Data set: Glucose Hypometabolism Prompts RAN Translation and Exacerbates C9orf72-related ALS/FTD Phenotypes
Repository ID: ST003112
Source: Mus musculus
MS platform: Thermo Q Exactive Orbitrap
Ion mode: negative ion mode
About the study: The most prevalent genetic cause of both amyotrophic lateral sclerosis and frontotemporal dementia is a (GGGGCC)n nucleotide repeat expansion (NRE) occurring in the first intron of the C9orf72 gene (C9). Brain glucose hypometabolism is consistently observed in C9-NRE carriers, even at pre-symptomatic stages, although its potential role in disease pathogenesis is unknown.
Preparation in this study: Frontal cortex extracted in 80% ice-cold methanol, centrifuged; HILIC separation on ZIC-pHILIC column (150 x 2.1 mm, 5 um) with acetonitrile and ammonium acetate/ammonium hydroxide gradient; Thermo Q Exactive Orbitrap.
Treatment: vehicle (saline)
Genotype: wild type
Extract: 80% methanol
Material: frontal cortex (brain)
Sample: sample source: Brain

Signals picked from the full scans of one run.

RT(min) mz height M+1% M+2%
15.37 173.104 2.8e6 6 -
15.39 320.978 4.7e5 8 -
15.48 89.024 5.1e6 - -
15.48 155.002 1.5e6 - -
15.50 117.019 1.0e6 - -
15.58 89.024 4.5e6 - -
16.00 155.002 1.5e6 - -
16.02 173.009 1.6e6 7 -
16.02 237.007 4.9e5 7 5
16.05 89.024 4.9e6 - -
16.05 129.019 2.7e6 6 1
16.45 96.969 5.4e5 - -
16.50 89.024 4.6e6 - -
16.61 89.024 4.7e6 - -
16.65 89.024 4.6e6 - -
16.70 172.958 1.3e6 - -
16.81 141.017 4.0e6 5 -
16.81 96.969 5.0e5 - -
16.86 89.024 4.8e6 - -
16.90 89.024 4.6e6 - -
17.08 194.906 7.5e5 - -
17.11 89.024 4.9e6 - -
17.13 320.062 1.7e6 12 2
17.13 96.969 5.3e5 - -
17.13 302.052 4.5e5 12 -
17.15 89.024 5.2e6 - -
17.17 177.040 1.8e6 - -
17.17 101.024 7.3e5 - -
17.38 96.969 4.7e5 - -
17.42 179.014 9.8e5 - -
17.47 221.024 1.0e6 - -
17.53 172.958 1.4e6 - -
17.53 99.006 5.2e5 - -
